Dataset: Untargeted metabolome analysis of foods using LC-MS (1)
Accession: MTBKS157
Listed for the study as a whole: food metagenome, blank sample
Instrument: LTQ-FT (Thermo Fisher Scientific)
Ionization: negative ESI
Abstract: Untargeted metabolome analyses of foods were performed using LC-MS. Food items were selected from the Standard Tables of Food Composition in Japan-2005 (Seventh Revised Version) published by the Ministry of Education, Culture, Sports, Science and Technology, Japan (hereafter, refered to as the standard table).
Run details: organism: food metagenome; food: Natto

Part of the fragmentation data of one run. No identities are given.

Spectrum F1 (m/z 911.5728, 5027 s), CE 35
# tall (over 50%)
893.5623
# medium (15 to 50%)
682.5728; 780.4644

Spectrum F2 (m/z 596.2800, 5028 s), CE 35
# tall (over 50%)
241.0676; 277.3197; 278.2720; 279.3326; 415.3340
# medium (15 to 50%)
241.9695; 243.0689; 315.1006; 316.0937; 317.1576; 413.1923; 414.2802
# short (up to 15%)
223.1171; 416.3957

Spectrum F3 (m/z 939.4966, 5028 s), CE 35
# tall (over 50%)
877.5959; 895.6235; 908.9046; 921.4547
# medium (15 to 50%)
555.5356; 563.1491; 662.0974; 669.0219; 750.7574; 788.5714; 810.9816; 851.1679; 851.8088; 878.7043; 891.8273; 893.4252; 894.5879; 909.5179; 922.1312; 922.9149
# short (up to 15%)
467.3687; 509.2057; 601.6206; 643.2735; 646.8713; 722.6808; 723.6970; 740.5431; 772.5670; 787.4448; 855.8368; 905.3334; 907.4788; 910.6221; 911.3925; 920.7672

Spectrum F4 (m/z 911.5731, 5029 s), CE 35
# tall (over 50%)
893.6580
# medium (15 to 50%)
682.5101; 780.4458
# short (up to 15%)
339.2993

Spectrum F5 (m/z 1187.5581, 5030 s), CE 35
# tall (over 50%)
1024.5891; 1168.6147
# medium (15 to 50%)
814.8213; 1142.8063; 1156.5668
# short (up to 15%)
373.2552; 697.5755; 859.5186; 929.6371; 1036.6021; 1150.3733; 1155.1765; 1170.0106

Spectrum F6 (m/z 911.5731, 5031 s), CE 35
# tall (over 50%)
894.6750
# medium (15 to 50%)
780.4565; 781.5105; 893.5788
# short (up to 15%)
682.5358; 683.6396; 876.5424

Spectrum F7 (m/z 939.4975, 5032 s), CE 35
# tall (over 50%)
895.7468; 909.6331; 921.0959
# medium (15 to 50%)
340.3702; 693.0140; 775.4793; 790.5988; 835.6068; 850.9957; 876.3872; 894.5030; 903.7614; 912.6914; 921.7167
# short (up to 15%)
314.9763; 401.3629; 452.2856; 485.4504; 627.2117; 643.5046; 659.5858; 666.5039; 668.5980; 763.3633; 783.1432; 821.2795; 893.3643; 907.6566; 911.4191; 928.1516

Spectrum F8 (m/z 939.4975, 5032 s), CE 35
# tall (over 50%)
662.6157; 706.3448; 723.3082; 748.8118; 752.6785; 764.1157; 812.8994; 823.8118; 909.5721; 910.7426; 922.5250
# medium (15 to 50%)
381.3335; 385.3074; 483.4511; 544.2830; 568.3976; 580.3879; 643.7831; 646.3688; 655.5375; 784.4656; 808.2945; 825.6161; 866.6983; 894.3051; 895.3074; 896.4302
# short (up to 15%)
851.3569; 862.9199

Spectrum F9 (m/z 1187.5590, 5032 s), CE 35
# tall (over 50%)
1024.5996; 1168.7576
# medium (15 to 50%)
666.5525; 700.5878; 926.6053; 1028.6428; 1047.4446; 1104.9236; 1112.5574; 1122.1169; 1125.6189; 1144.0345
# short (up to 15%)
488.5867; 624.5870; 627.3945; 903.4377; 1014.0206; 1015.0181; 1023.3862; 1080.5754; 1142.7194; 1169.5336

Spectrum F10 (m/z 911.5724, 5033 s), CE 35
# tall (over 50%)
894.5577
# medium (15 to 50%)
780.4531; 781.5707; 893.5763
# short (up to 15%)
682.4968; 683.6104

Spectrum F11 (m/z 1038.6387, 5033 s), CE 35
# tall (over 50%)
1020.6124
# medium (15 to 50%)
794.5806; 1002.6827
# short (up to 15%)
452.2745; 812.5963; 836.4786; 882.4651

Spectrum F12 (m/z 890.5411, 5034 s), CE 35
# tall (over 50%)
741.4575; 830.4523; 844.4406
# medium (15 to 50%)
293.3439; 826.5491
# short (up to 15%)
305.2458; 445.3138; 447.2784; 449.3008; 544.0001; 547.7236; 609.4081; 610.1423; 611.5613; 617.6152; 620.4354; 711.5660; 712.5771; 713.3948; 725.4338; 759.5854; 760.6375; 762.4197; 767.6497; 794.6881; 802.4469; 808.9127; 811.4145; 812.6071; 813.5892; 828.7953; 832.6492; 845.5240; 846.6065; 860.9073; 872.4500

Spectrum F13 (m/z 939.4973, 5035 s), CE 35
# tall (over 50%)
824.6979; 922.7595
# medium (15 to 50%)
646.0732; 796.5984; 800.1169; 851.5208; 852.8050; 896.7997; 910.8337; 921.5873
# short (up to 15%)
322.8817; 375.1086; 459.3456; 479.1852; 576.5684; 580.1789; 583.6310; 587.2901; 600.3099; 614.4040; 623.5383; 653.9572; 726.4422; 751.5114; 768.1552; 789.8293; 791.2382; 792.6003; 795.5135; 806.4160; 850.1780; 862.6348; 866.7194; 878.2314; 894.3127; 909.6725

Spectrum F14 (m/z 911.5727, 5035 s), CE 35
# tall (over 50%)
893.5643; 894.6516
# medium (15 to 50%)
780.4420; 781.5419
# short (up to 15%)
682.4743; 683.6340; 876.5657

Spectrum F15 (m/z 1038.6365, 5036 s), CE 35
# tall (over 50%)
1020.6637
# medium (15 to 50%)
794.6573; 812.5980; 1002.6836
# short (up to 15%)
882.4340

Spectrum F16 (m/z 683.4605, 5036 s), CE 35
# tall (over 50%)
453.2946; 495.3978
# medium (15 to 50%)
513.4031; 647.2162; 665.5468
# short (up to 15%)
222.1253; 240.2468; 340.3879; 354.2153; 536.6223; 647.8500

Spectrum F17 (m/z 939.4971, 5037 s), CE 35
# tall (over 50%)
852.2591; 904.0110; 921.7114
# medium (15 to 50%)
476.3228; 646.5154; 711.5208; 724.5267; 754.5272; 792.7241; 809.5341; 894.6064; 895.7581; 896.8839; 912.3203; 912.9601; 922.4565
# short (up to 15%)
453.1630; 544.1262; 552.2750; 557.0493; 594.6374; 611.2587; 628.6355; 690.4592; 708.4440; 710.5283; 764.1530; 779.5212; 791.2270; 810.4977; 823.7540; 830.0267; 833.5323; 851.4616; 878.5742; 918.3000

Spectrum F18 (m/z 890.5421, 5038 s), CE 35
# tall (over 50%)
741.5727; 830.4171
# medium (15 to 50%)
812.4955; 826.5429; 844.3220; 871.6764; 872.5040
# short (up to 15%)
291.3350; 293.0905; 295.1005; 323.3987; 368.0606; 445.2409; 472.8318; 572.2984; 623.0279; 642.7742; 646.4376; 673.7005; 707.3992; 712.4383; 723.6813; 727.7637; 728.6358; 747.3060; 749.1666; 765.6083; 794.3313; 795.6853; 801.2192; 868.1569; 869.2747

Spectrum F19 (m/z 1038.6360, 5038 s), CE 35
# tall (over 50%)
1020.5964
# medium (15 to 50%)
794.4655; 812.5503; 1002.6727
# short (up to 15%)
452.3776; 864.5348; 882.5887

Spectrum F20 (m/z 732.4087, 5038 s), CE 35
# tall (over 50%)
672.3901; 686.3813
# short (up to 15%)
405.3959; 714.5752

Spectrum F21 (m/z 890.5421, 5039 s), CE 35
# tall (over 50%)
831.3461
# medium (15 to 50%)
613.2132; 741.8039; 742.6245; 827.5450; 832.0108; 847.6696
# short (up to 15%)
287.2999; 288.9980; 291.3539; 305.0425; 323.2932; 415.3510; 467.4559; 472.9888; 475.3326; 517.5205; 550.4319; 578.4200; 586.3754; 647.2939; 667.1102; 714.7047; 725.6039; 733.4769; 751.7452; 760.6719; 776.0628; 795.3869; 811.7089; 813.5209; 817.7675; 845.2967; 861.7663; 873.2888

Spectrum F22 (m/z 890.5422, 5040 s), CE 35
# tall (over 50%)
741.6351; 830.4485
# medium (15 to 50%)
293.2467; 639.4976; 740.9710; 812.2975; 826.3760; 844.4996
# short (up to 15%)
295.3246; 307.3245; 323.3874; 429.2498; 431.2961; 449.3390; 453.8850; 516.7294; 518.2871; 544.3109; 556.4594; 625.3792; 627.3033; 650.1483; 674.6144; 723.7939; 727.4830; 742.5146; 743.3840; 749.3831; 759.5447; 789.8622; 794.7054; 796.3907; 810.7124; 843.8783; 846.8956; 872.4912

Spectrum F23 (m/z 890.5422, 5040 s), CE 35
# tall (over 50%)
742.5107; 827.5169; 831.5270
# medium (15 to 50%)
295.1559; 333.9011; 403.1515; 547.3314; 741.4188; 791.7070; 795.6076; 813.5099; 844.5073; 845.2906; 847.8115; 860.2070; 873.5763
# short (up to 15%)
305.3013; 422.7479; 448.2384; 464.2469; 473.3550; 547.9406; 561.7169; 668.6793; 673.6280; 715.8165; 726.0812; 743.5352; 755.3738; 760.2838; 786.7283; 794.2913; 797.4916; 811.7534; 845.9653; 868.6755

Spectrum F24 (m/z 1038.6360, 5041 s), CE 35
# tall (over 50%)
1021.6873
# medium (15 to 50%)
795.5043
# short (up to 15%)
794.4390; 812.5216; 813.4365; 1003.6191; 1020.5581

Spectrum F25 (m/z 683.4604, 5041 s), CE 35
# tall (over 50%)
453.3499; 495.4070
# medium (15 to 50%)
513.4098; 647.3295; 665.3923
# short (up to 15%)
340.1173; 357.2737; 471.4890; 536.5389; 603.4410; 639.1202

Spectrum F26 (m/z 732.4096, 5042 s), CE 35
# tall (over 50%)
672.5552; 686.3126
# short (up to 15%)
671.9250; 688.4434; 714.3668

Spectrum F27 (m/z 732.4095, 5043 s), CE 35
# tall (over 50%)
672.3830
# medium (15 to 50%)
686.3764
# short (up to 15%)
405.2755; 687.5253

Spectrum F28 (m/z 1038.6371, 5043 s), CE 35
# tall (over 50%)
1020.5901; 1021.7234
# medium (15 to 50%)
794.5682; 1003.6798
# short (up to 15%)
795.5875; 812.5795; 813.6431; 882.4695; 883.6046; 1002.6560

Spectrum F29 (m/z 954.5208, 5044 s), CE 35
# tall (over 50%)
894.6968; 935.7542; 936.7543
# medium (15 to 50%)
610.6923; 692.8583; 836.3274; 910.8051; 922.8007; 930.0528; 932.6982
# short (up to 15%)
289.0477; 339.2919; 356.2374; 414.7897; 529.7721; 579.6938; 580.5757; 615.4042; 627.5507; 671.6308; 693.6804; 695.2424; 703.4445; 704.4845; 753.0103; 756.6188; 780.4269; 781.6416; 785.2727; 795.2245; 825.2258; 829.5872; 867.4769; 880.1468; 920.4841; 924.1833

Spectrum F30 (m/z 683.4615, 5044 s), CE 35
# tall (over 50%)
453.4046; 495.4472
# medium (15 to 50%)
513.3793; 536.3954; 647.6559; 665.4919
# short (up to 15%)
222.1948; 240.1248; 340.2147; 342.3832; 409.0695; 637.4257; 639.7307; 647.0527

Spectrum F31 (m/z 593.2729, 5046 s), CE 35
# tall (over 50%)
277.2379; 413.3275
# medium (15 to 50%)
241.0560; 315.1251
# short (up to 15%)
222.9906

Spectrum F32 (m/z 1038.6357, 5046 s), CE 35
# tall (over 50%)
1021.7109
# medium (15 to 50%)
795.4728; 1020.7791
# short (up to 15%)
777.5056; 794.5942; 812.5182; 813.4836; 883.5818; 1003.1781; 1003.8140

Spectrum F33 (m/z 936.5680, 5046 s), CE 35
# tall (over 50%)
918.5419
# medium (15 to 50%)
594.4973
# short (up to 15%)
452.3279; 900.6596

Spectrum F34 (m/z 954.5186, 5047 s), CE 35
# tall (over 50%)
910.5764; 936.2747; 939.0283
# medium (15 to 50%)
309.2320; 312.3219; 534.4140; 624.0288; 771.3959; 866.6788; 875.2506; 883.7769; 907.8864; 912.5799; 917.8555; 935.5605; 936.8770
# short (up to 15%)
355.1071; 396.2120; 434.6962; 451.3861; 488.6701; 564.1066; 631.3108; 693.6559; 710.7502; 713.4514; 784.0183; 804.7661; 805.5777; 815.9617; 854.0146; 892.8068; 904.5834; 909.5524; 922.3509; 937.7670

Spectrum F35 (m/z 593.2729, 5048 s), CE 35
# tall (over 50%)
277.2723
# medium (15 to 50%)
241.0919; 315.0949; 413.3535
# short (up to 15%)
223.0713

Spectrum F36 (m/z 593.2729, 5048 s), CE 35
# tall (over 50%)
277.2208; 413.2342
# medium (15 to 50%)
241.0334; 278.2688; 315.1042
# short (up to 15%)
223.0676; 414.3116

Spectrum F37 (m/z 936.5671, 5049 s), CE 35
# tall (over 50%)
918.5632
# medium (15 to 50%)
594.4907
# short (up to 15%)
339.2874; 452.3687; 776.5157; 900.5878

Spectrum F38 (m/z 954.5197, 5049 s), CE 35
# tall (over 50%)
936.5190
# medium (15 to 50%)
497.1568; 512.5280; 643.6235; 792.3919; 808.6477; 869.3450; 872.4406; 888.1391; 895.5101; 905.0223; 910.4835; 916.6928; 931.9986; 935.7929; 939.1558
# short (up to 15%)
360.3577; 372.1278; 409.1028; 461.2556; 469.0503; 624.5124; 630.3655; 674.6147; 716.6615; 755.0007; 770.3616; 778.6243; 880.3467; 892.3859; 935.0708

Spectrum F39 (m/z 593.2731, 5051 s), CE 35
# tall (over 50%)
277.2351
# medium (15 to 50%)
241.0775; 315.1005; 413.3049

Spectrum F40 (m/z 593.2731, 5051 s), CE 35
# tall (over 50%)
277.2409; 315.0540; 413.2546
# medium (15 to 50%)
241.0135; 278.2907
# short (up to 15%)
223.0653; 414.3193
